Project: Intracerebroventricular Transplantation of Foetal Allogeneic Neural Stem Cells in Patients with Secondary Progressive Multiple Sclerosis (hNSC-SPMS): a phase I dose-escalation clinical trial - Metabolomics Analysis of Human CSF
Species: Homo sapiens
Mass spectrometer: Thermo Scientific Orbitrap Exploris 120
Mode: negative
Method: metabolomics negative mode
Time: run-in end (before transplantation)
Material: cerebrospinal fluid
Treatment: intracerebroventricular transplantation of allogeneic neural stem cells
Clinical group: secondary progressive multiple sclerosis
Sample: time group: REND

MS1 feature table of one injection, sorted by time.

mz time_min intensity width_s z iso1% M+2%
611.1329 2.87 8.7e5 2 - - -
597.0810 2.87 4.1e5 3 - - -
88.0040 2.87 3.2e5 14 - - -
613.1303 2.87 2.5e5 1 - - -
161.0456 2.87 1.5e5 6 - - -
365.2646 2.87 1.3e6 1 1 17 -
134.8946 2.87 9.2e5 4 - - -
551.1481 2.87 4.9e5 1 - - -
301.0233 2.87 4.1e5 3 - - -
136.8917 2.87 3.5e5 4 - - -
677.5494 2.87 2.8e5 5 - - -
312.0986 2.87 2.4e5 1 - - -
587.3392 2.88 6.6e5 2 - - -
444.2454 2.88 4.7e5 1 - - -
931.1311 2.88 4.7e5 3 1 84 -
929.1328 2.88 4.5e5 3 - - -
719.1490 2.88 4.4e5 3 - - -
733.0642 2.88 3.9e5 2 - - -
441.2632 2.88 3.7e5 3 - - -
589.3365 2.88 3.1e5 1 - - -
536.3806 2.88 2.9e5 5 - - -
236.0963 2.88 2.7e5 5 - - -
885.5496 2.88 2.0e5 2 - - -
392.3095 2.88 1.6e5 1 - - -
325.1844 2.88 9.1e5 14 - - -
239.0773 2.88 8.5e5 1 - - -
701.5940 2.88 4.8e5 4 1 57 -
804.1065 2.88 4.3e5 6 1 76 -
732.0672 2.88 3.3e5 1 - - -
519.3907 2.88 3.1e5 6 - - -
469.2831 2.88 1.8e5 2 - - -
180.0336 2.88 1.6e5 3 - - -
677.4487 2.88 1.5e5 2 - - -
533.3518 2.89 8.3e5 2 1 27 -
283.2643 2.89 6.5e5 3 - - -
449.2578 2.89 6.1e5 3 - - -
803.1059 2.89 5.0e5 6 - - -
89.0244 2.89 4.4e5 9 - - -
617.4823 2.89 4.2e5 2 1 51 -
583.4943 2.89 3.7e5 2 - - -
611.3837 2.89 3.1e5 4 - - -
465.3074 2.89 2.6e5 4 - - -
660.5678 2.89 2.3e5 2 - - -
227.2017 2.89 2.3e5 1 - - -
551.3620 2.89 2.3e5 1 - - -
149.0608 2.89 1.9e5 2 - - -
66.0098 2.89 1.9e5 1 - - -
557.4789 2.89 1.8e5 2 - - -
281.2485 2.89 1.7e5 1 - - -
163.0401 2.89 1.6e5 2 - - -
367.2518 2.89 1.0e6 2 - - -
473.3850 2.89 8.9e5 2 1 25 -
701.5214 2.89 7.1e5 2 1 48 -
593.3732 2.89 4.0e5 4 - - -
613.5415 2.89 4.0e5 2 1 49 -
845.6183 2.89 2.6e5 2 - - -
701.5027 2.89 2.5e5 1 1 58 -
177.0558 2.89 9.1e4 2 - - -
655.5336 2.89 6.7e4 2 - - -
627.5205 2.90 6.7e5 2 1 47 -
585.5103 2.90 4.1e5 2 1 33 -
803.6624 2.90 3.4e5 2 1 72 -
427.2004 2.90 1.6e5 1 - - -
171.1391 2.90 1.1e5 8 - - -
537.0778 2.91 2.4e5 2 - - -
103.0401 2.91 2.2e5 4 - - -
309.1742 2.91 9.8e4 7 - - -
279.2330 2.91 1.1e6 1 1 25 -
609.5100 2.91 5.3e5 1 - - -
431.0329 2.91 3.4e5 2 - - -
129.0558 2.91 2.2e5 1 - - -
312.1721 2.91 2.1e5 8 - - -
611.3289 2.91 1.7e5 2 - - -
785.6697 2.91 1.3e5 2 - - -
597.5098 2.91 1.1e5 2 - - -
298.1564 2.91 1.1e5 4 - - -
340.2033 2.91 1.1e5 8 - - -
371.0659 2.91 1.3e6 2 1 18 -
748.1467 2.91 1.1e6 1 1 46 35
299.0441 2.91 4.6e5 2 - - -
613.0758 2.91 3.8e5 6 1 56 -
323.2204 2.91 3.4e5 1 - - -
444.2454 2.91 2.8e5 4 - - -
501.0862 2.91 2.7e5 7 1 30 -
166.9937 2.91 2.6e5 5 - - -
326.1877 2.91 2.5e5 5 - - -
956.1507 2.91 1.6e5 2 1 67 -
82.9541 2.91 1.6e5 19 - - -
449.0609 2.91 1.1e5 5 - - -
112.9993 2.91 1.0e5 4 - - -
240.0772 2.91 9.4e4 2 - - -
299.1758 2.91 8.4e4 1 - - -
132.8679 2.92 1.3e6 3 - - -
524.1118 2.92 6.5e5 4 - - -
80.9168 2.92 4.9e5 5 - - -
123.9021 2.92 4.8e5 4 - - -
867.1863 2.92 2.2e5 2 - - -
316.0792 2.92 1.6e5 2 - - -
103.0037 2.92 1.4e5 3 - - -
799.1241 2.92 1.3e5 1 - - -
